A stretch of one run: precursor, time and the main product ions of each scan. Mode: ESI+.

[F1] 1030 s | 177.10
59.930  33 | 94.900  705 | 98.960  42 | 115.055  159 | 121.103  47 | 135.926  999 | 148.896  52 | 149.025  395 | 159.079  27

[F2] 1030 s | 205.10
56.963  113 | 67.058  492 | 69.067  125 | 115.048  322 | 123.080  999 | 123.084  333 | 149.022  742 | 205.098  859

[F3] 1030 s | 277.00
55.054  328 | 87.047  206 | 127.871  999 | 159.079  835 | 201.881  628 | 202.088  471 | 217.172  163 | 219.144  490

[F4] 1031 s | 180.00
180.094  250 | 180.169  999

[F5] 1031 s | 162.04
57.933  55 | 70.064  141 | 70.071  27 | 73.027  999 | 98.964  48 | 99.967  48 | 99.976  32 | 115.966  52 | 116.072  718 | 146.094  87

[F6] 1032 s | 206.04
73.026  333 | 73.031  999 | 118.953  425

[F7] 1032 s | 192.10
58.068  185 | 105.953  999

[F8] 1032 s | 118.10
57.932  28 | 58.065  999 | 58.942  83 | 59.072  410 | 59.931  142 | 61.926  114 | 71.930  92 | 72.938  156 | 76.933  248 | 89.945  52

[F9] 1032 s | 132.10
55.936  109 | 61.929  49 | 62.928  999 | 63.928  75 | 90.904  431 | 102.952  42 | 103.957  355

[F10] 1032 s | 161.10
91.058  986 | 146.084  999

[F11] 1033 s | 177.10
57.933  214 | 59.930  295 | 91.054  90 | 94.900  817 | 107.087  24 | 121.034  103 | 126.965  26 | 131.044  81 | 135.925  999 | 149.022  143 | 149.055  229

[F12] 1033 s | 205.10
79.057  107 | 115.061  386 | 123.079  999 | 145.903  580 | 149.019  659 | 163.071  307 | 175.127  159

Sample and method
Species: Mus musculus
Acquired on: ABI Sciex 5600 TripleTOF
Preparation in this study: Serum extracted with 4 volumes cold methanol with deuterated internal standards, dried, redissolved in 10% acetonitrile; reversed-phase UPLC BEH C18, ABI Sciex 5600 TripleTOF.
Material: serum
Treatment: untreated control
Genotype: wild type
Sample: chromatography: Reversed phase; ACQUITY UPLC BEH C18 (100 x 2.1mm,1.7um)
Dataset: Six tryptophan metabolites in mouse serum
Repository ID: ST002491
